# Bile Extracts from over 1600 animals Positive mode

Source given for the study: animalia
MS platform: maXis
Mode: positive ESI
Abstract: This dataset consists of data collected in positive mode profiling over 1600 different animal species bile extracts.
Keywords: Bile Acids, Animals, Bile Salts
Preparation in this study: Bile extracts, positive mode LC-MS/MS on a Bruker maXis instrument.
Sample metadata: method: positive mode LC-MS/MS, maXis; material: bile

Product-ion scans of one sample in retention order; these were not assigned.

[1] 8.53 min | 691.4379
ProductMz | height
:-: | :-:
184.0703 | 879
205.0836 | 307
223.0981 | 168
233.0794 | 209
251.0901 | 702
269.1024 | 433
519.2870 | 202
631.4025 | 196
632.4297 | 201
691.4362 | 1000

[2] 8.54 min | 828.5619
ProductMz | height
:-: | :-:
146.9814 | 161
184.0719 | 1000
185.0776 | 92
226.9471 | 128
641.5137 | 66
643.4883 | 104
645.5006 | 164
646.5001 | 101
769.5039 | 150
770.5156 | 61

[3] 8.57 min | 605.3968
ProductMz | height
:-: | :-:
179.0682 | 122
197.0788 | 71
200.9497 | 97
207.0597 | 92
225.0427 | 74
225.0729 | 484
493.2758 | 197
494.2812 | 87
545.3744 | 163
605.4001 | 1000

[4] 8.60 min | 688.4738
ProductMz | height
:-: | :-:
184.0731 | 535
233.0787 | 240
244.1334 | 154
251.0909 | 707
269.0963 | 261
516.3273 | 165
628.4575 | 194
631.4123 | 209
686.4623 | 303
688.4750 | 1000

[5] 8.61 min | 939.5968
ProductMz | height
:-: | :-:
184.0711 | 7
661.4041 | 12
662.4106 | 9
939.5978 | 1000

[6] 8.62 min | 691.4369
ProductMz | height
:-: | :-:
184.0733 | 814
216.9226 | 281
226.9521 | 276
251.0886 | 1000
269.1010 | 232
628.4539 | 246
688.4211 | 233
688.4709 | 604
689.4807 | 469
691.4390 | 750

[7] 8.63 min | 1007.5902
ProductMz | height
:-: | :-:
184.0712 | 130
200.9482 | 98
226.9496 | 186
810.6079 | 132
939.6019 | 1000
940.3665 | 66
940.6030 | 390
941.4661 | 70
941.5452 | 65
941.6037 | 197

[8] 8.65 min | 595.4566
ProductMz | height
:-: | :-:
184.8841 | 40
200.9492 | 62
252.8680 | 40
283.2610 | 90
311.2513 | 35
311.2945 | 82
312.3091 | 81
313.1984 | 148
340.3500 | 56
595.4566 | 1000

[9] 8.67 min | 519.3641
ProductMz | height
:-: | :-:
158.9648 | 28
184.0732 | 28
277.1008 | 20
295.1057 | 68
407.1381 | 31
407.2361 | 294
408.2032 | 20
408.2429 | 50
517.3882 | 83
519.3603 | 1000

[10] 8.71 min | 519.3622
ProductMz | height
:-: | :-:
104.0868 | 61
184.0710 | 87
184.8898 | 94
186.8936 | 76
237.1438 | 220
407.1526 | 85
407.2310 | 392
408.2445 | 71
502.4704 | 57
517.3764 | 1000

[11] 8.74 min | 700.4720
ProductMz | height
:-: | :-:
158.9593 | 148
200.9552 | 272
226.9496 | 538
264.2686 | 109
274.1339 | 138
320.1472 | 423
528.3309 | 167
588.3470 | 190
640.4487 | 200
700.4753 | 1000

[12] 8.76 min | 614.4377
ProductMz | height
:-: | :-:
158.9582 | 56
216.9217 | 50
390.1582 | 102
390.1861 | 91
391.1713 | 63
502.1993 | 46
502.2347 | 75
502.3132 | 431
503.3136 | 92
614.4350 | 1000

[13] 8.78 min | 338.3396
ProductMz | height
:-: | :-:
114.0903 | 525
135.0020 | 1000
135.1158 | 511
163.1430 | 496
181.1612 | 482
198.2071 | 610
222.1036 | 674
321.2787 | 539

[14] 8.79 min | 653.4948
ProductMz | height
:-: | :-:
158.9577 | 37
176.0651 | 40
200.9514 | 119
216.9246 | 43
226.9438 | 59
242.9423 | 29
244.9706 | 56
371.2298 | 81
651.5159 | 32
653.4930 | 1000

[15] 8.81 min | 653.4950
ProductMz | height
:-: | :-:
158.9668 | 55
174.9496 | 67
200.9507 | 127
226.9548 | 40
244.9714 | 110
252.9647 | 47
310.9185 | 46
371.2390 | 55
651.4999 | 44
653.4980 | 1000

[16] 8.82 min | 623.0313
ProductMz | height
:-: | :-:
216.9241 | 344
331.9515 | 200
351.9594 | 241
393.9698 | 346
455.9836 | 335
475.9887 | 245
477.9969 | 372
540.0057 | 1000
558.0175 | 398
623.0336 | 978

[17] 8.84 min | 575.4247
ProductMz | height
:-: | :-:
135.1119 | 28
200.9450 | 111
237.1463 | 40
270.9780 | 26
295.1902 | 163
368.9968 | 34
533.3657 | 46
575.4254 | 1000

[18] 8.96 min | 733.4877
ProductMz | height
:-: | :-:
158.9590 | 177
200.9469 | 260
226.9515 | 427
235.0941 | 185
279.0847 | 183
297.0927 | 256
561.3314 | 136
673.4627 | 182
730.5112 | 156
733.4855 | 1000

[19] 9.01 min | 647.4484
ProductMz | height
:-: | :-:
174.9547 | 41
216.9204 | 54
226.9443 | 37
229.0730 | 40
423.2035 | 86
461.2393 | 41
535.3228 | 276
536.3281 | 94
537.3190 | 57
647.4451 | 1000

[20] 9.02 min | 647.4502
ProductMz | height
:-: | :-:
200.9548 | 43
213.0719 | 99
423.1959 | 72
535.2507 | 44
535.3231 | 239
536.3291 | 117
537.3423 | 58
589.4518 | 41
591.3655 | 37
647.4501 | 1000

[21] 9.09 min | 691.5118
ProductMz | height
:-: | :-:
158.9481 | 39
158.9658 | 34
184.0685 | 33
200.9531 | 39
216.9224 | 170
218.9205 | 32
226.9487 | 313
352.9042 | 39
411.2661 | 89
691.5131 | 1000

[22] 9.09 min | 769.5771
ProductMz | height
:-: | :-:
158.9614 | 200
184.0704 | 981
200.9502 | 116
226.9511 | 1000
270.9705 | 73
294.9359 | 130
362.8555 | 73
362.9265 | 115
368.8844 | 74
769.5754 | 996

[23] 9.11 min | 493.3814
ProductMz | height
:-: | :-:
162.0458 | 52
184.8886 | 45
226.9454 | 51
269.1348 | 223
381.1593 | 58
381.1897 | 66
381.2585 | 1000
382.2591 | 137
383.2361 | 72
493.3817 | 826

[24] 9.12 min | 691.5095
ProductMz | height
:-: | :-:
158.9608 | 150
200.9505 | 158
216.9214 | 498
218.9198 | 139
226.9242 | 221
226.9516 | 519
352.8824 | 67
354.8728 | 89
411.2748 | 119
691.5139 | 1000

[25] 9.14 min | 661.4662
ProductMz | height
:-: | :-:
179.0710 | 73
207.0691 | 75
225.0734 | 477
226.0781 | 91
437.2062 | 76
489.3161 | 148
549.3350 | 134
601.4410 | 174
602.4484 | 63
661.4640 | 1000

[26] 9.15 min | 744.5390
ProductMz | height
:-: | :-:
184.0737 | 155
200.9493 | 1000
226.9481 | 208
251.0915 | 818
269.0965 | 278
270.9750 | 242
336.9246 | 372
463.2235 | 125
742.5097 | 269
744.5432 | 567

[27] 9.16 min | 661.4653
ProductMz | height
:-: | :-:
207.0660 | 93
225.0744 | 559
226.0805 | 78
489.3135 | 111
549.3398 | 176
550.3446 | 71
601.4410 | 224
658.5001 | 93
659.5102 | 63
661.4642 | 1000

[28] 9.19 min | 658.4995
ProductMz | height
:-: | :-:
207.0634 | 161
225.0728 | 1000
243.0839 | 89
434.2467 | 110
489.3121 | 220
546.3717 | 278
547.3754 | 127
549.3361 | 360
601.4427 | 288
658.4996 | 994

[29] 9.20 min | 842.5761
ProductMz | height
:-: | :-:
184.0709 | 71
226.9509 | 190
300.1650 | 79
318.1666 | 116
346.1607 | 192
364.1732 | 135
657.5074 | 77
782.5491 | 149
783.5512 | 92
842.5683 | 1000

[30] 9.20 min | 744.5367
ProductMz | height
:-: | :-:
200.9498 | 807
233.0775 | 159
251.0883 | 1000
269.0994 | 674
308.1423 | 252
336.9232 | 159
684.5212 | 251
688.5082 | 177
742.5176 | 340
744.5373 | 976
